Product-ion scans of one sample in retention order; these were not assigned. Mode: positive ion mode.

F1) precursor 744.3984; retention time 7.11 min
385.1989 Th, 100
383.1835 Th, 22
386.2021 Th, 16
367.1883 Th, 12
365.1729 Th, 8
373.1842 Th, 6
345.2063 Th, 5
384.1868 Th, 4
382.1881 Th, 4
364.1805 Th, 3
373.6856 Th, 3
314.1149 Th, 3
329.1378 Th, 2
301.1395 Th, 2
387.2068 Th, 2
563.2925 Th, 2
239.0923 Th, 2
382.6928 Th, 2
368.1915 Th, 2
419.1765 Th, 2
295.1543 Th, 2
391.1956 Th, 2
563.7953 Th, 1
277.1428 Th, 1
366.1755 Th, 1
346.2090 Th, 1
437.1862 Th, 1
340.1601 Th, 1

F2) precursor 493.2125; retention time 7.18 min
419.1737 Th, 100
437.1854 Th, 65
401.1638 Th, 55
341.1277 Th, 25
420.1801 Th, 19
438.1917 Th, 18
383.1534 Th, 18
357.1192 Th, 16
271.0469 Th, 14
402.1693 Th, 14
455.1992 Th, 12
293.1039 Th, 12
255.0531 Th, 11
375.1808 Th, 11
493.2147 Th, 11
368.1140 Th, 10
323.1188 Th, 9
339.1109 Th, 9
359.1419 Th, 9
311.1225 Th, 9
357.1714 Th, 8
353.1306 Th, 8
391.1800 Th, 7
384.1580 Th, 7
475.1923 Th, 7
315.0894 Th, 7
265.1076 Th, 7
201.0443 Th, 7

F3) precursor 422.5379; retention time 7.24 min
131.0024 Th, 100
149.0118 Th, 68
167.0228 Th, 46
413.9770 Th, 26
301.0715 Th, 21
180.9876 Th, 19

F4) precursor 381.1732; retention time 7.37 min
209.0439 Th, 100
155.0329 Th, 13
167.0335 Th, 11
210.0477 Th, 6
181.0513 Th, 5
181.0127 Th, 4
163.0357 Th, 4
211.0955 Th, 3
199.0254 Th, 3
193.0855 Th, 2

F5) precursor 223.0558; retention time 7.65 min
167.0345 Th, 100
139.0386 Th, 22
197.0140 Th, 12
179.0030 Th, 8
168.0372 Th, 8
161.0587 Th, 7
149.0220 Th, 7
165.0550 Th, 6
207.0653 Th, 6
164.0492 Th, 5
105.0354 Th, 5
215.0299 Th, 5
111.0419 Th, 5

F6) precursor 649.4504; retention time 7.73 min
649.4490 Th, 100
337.1048 Th, 27
338.1087 Th, 5
133.0851 Th, 1

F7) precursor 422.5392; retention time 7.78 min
149.0108 Th, 100
131.0027 Th, 69
167.0223 Th, 23
89.0611 Th, 21
133.0862 Th, 15
148.9848 Th, 13
420.2871 Th, 12
287.9450 Th, 11

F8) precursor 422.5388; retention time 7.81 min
149.0126 Th, 100
131.0013 Th, 95
167.0228 Th, 27
98.9774 Th, 20
415.9731 Th, 17
112.9904 Th, 14
297.9903 Th, 13
351.9560 Th, 13

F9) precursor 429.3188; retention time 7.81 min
429.3203 Th, 100
217.0831 Th, 10
271.1306 Th, 8
289.1454 Th, 7

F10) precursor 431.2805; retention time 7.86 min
233.0815 Th, 100
219.1016 Th, 28
289.1433 Th, 19
177.0183 Th, 19
234.0840 Th, 12
195.0275 Th, 10
220.1053 Th, 5
429.3180 Th, 5
275.1664 Th, 4
290.1452 Th, 4
163.0405 Th, 3
207.1012 Th, 3
428.2976 Th, 3
251.0902 Th, 3
178.0250 Th, 3
287.1300 Th, 3
181.0507 Th, 2
245.0764 Th, 2
221.0798 Th, 2
276.1645 Th, 2
151.0352 Th, 2

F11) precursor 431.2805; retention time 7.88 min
233.0809 Th, 100
429.3172 Th, 41
219.1017 Th, 30
177.0176 Th, 25
195.0284 Th, 19
289.1444 Th, 15
234.0843 Th, 15
163.0387 Th, 9
220.1044 Th, 5
221.0841 Th, 5
275.1607 Th, 4
151.0401 Th, 4
231.0660 Th, 4
290.1497 Th, 3
287.1299 Th, 3
178.0206 Th, 2
355.2164 Th, 2
193.0526 Th, 2
245.0794 Th, 2
219.0522 Th, 2
382.2902 Th, 2

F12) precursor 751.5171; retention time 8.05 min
751.5186 Th, 100
750.5182 Th, 1

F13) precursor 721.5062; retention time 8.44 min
721.5062 Th, 100
407.1794 Th, 2

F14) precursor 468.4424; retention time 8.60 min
368.3539 Th, 100
311.2940 Th, 66
468.4447 Th, 55
466.5360 Th, 33
369.3569 Th, 29
312.2977 Th, 14
328.3255 Th, 9
102.0902 Th, 4

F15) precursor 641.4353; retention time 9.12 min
641.4351 Th, 100
337.1049 Th, 5

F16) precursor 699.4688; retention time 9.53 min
699.4756 Th, 100
337.1059 Th, 19
505.3358 Th, 5
338.1128 Th, 5

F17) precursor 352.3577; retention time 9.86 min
352.3578 Th, 100
83.0758 Th, 12
100.0765 Th, 10
310.3501 Th, 4

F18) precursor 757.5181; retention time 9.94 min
757.5187 Th, 100
184.0745 Th, 11
755.4495 Th, 6

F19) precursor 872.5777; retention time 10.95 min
872.5759 Th, 100
337.1045 Th, 4
533.3293 Th, 4
707.4505 Th, 4
765.5010 Th, 4
365.1076 Th, 4
475.2883 Th, 4
649.4152 Th, 4
200.1176 Th, 3
870.0973 Th, 3
591.3673 Th, 2
190.9043 Th, 2
823.5446 Th, 2
157.1231 Th, 2
261.1652 Th, 2
824.5371 Th, 2

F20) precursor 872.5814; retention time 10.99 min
872.5783 Th, 100
190.8996 Th, 9
365.1111 Th, 8
87.0442 Th, 6
649.4077 Th, 5
533.3268 Th, 4
337.1027 Th, 3
592.3829 Th, 3

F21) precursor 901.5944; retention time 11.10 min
901.5990 Th, 100
337.1031 Th, 5
899.6160 Th, 5
707.4517 Th, 4
475.2864 Th, 4
649.4125 Th, 4
417.2475 Th, 4
591.3600 Th, 4
708.4598 Th, 3
200.1226 Th, 3
765.4933 Th, 3
203.0522 Th, 3
823.5474 Th, 3
899.1019 Th, 3
879.0982 Th, 3
117.0896 Th, 2
592.3755 Th, 2
650.4113 Th, 2
81.0322 Th, 2
203.1316 Th, 2
284.8142 Th, 2
229.1384 Th, 2

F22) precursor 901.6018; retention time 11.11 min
901.5955 Th, 100
475.2866 Th, 6
337.1058 Th, 6
707.4676 Th, 5
87.0447 Th, 5
591.3723 Th, 4
417.2435 Th, 4
649.4200 Th, 3
200.1215 Th, 3
823.5427 Th, 3
899.1218 Th, 3
765.4955 Th, 3
157.1227 Th, 2
533.3283 Th, 2
650.4064 Th, 2
338.1096 Th, 2
879.0989 Th, 2
881.5701 Th, 2
879.5978 Th, 2
708.4604 Th, 2
899.6228 Th, 2
897.2593 Th, 2

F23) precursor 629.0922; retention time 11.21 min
629.0954 Th, 100
409.7670 Th, 5
438.7891 Th, 4
409.2653 Th, 4

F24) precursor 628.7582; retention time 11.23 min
628.7622 Th, 100
190.8992 Th, 3

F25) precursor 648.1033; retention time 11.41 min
337.1038 Th, 100
648.1060 Th, 81
338.1102 Th, 17
438.2858 Th, 5
447.2973 Th, 5
190.9049 Th, 4
351.2133 Th, 3

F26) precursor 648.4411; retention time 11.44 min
337.1046 Th, 100
648.4397 Th, 93
338.1091 Th, 14
447.2965 Th, 6
505.3381 Th, 3
621.4229 Th, 3
389.2471 Th, 3

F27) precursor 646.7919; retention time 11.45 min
337.1056 Th, 100
447.2968 Th, 9
157.1069 Th, 9
632.0871 Th, 8
467.3099 Th, 6
338.1073 Th, 5
475.2883 Th, 4

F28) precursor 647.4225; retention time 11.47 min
647.4231 Th, 100
337.1034 Th, 84
338.1094 Th, 13
409.2704 Th, 9
496.3353 Th, 8
621.4226 Th, 7
157.1028 Th, 6
447.2906 Th, 6
632.4226 Th, 6
175.1307 Th, 5
389.2682 Th, 5
591.3721 Th, 5
117.0931 Th, 5
533.3341 Th, 5

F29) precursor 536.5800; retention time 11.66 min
536.5764 Th, 100
284.2932 Th, 9
282.2784 Th, 4
203.0533 Th, 4
426.7992 Th, 3
318.7923 Th, 3
336.8025 Th, 3
285.2986 Th, 2
533.3994 Th, 2
337.0985 Th, 2

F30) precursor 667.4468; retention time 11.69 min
667.4464 Th, 100
651.7700 Th, 5
649.4119 Th, 4
533.3343 Th, 4
423.2657 Th, 4
475.2865 Th, 4
591.3774 Th, 4
651.4267 Th, 3
365.1082 Th, 3
652.1117 Th, 3
496.3412 Th, 3
665.5396 Th, 3
505.3359 Th, 3
467.3036 Th, 3

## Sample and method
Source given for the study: food metagenome
Acquired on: maXis
This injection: method: C18 reverse phase, positive ESI, maXis Impact HD; material: beverage; extract: ethanol-water
Title: GFOP - Food - Plate1-26;28
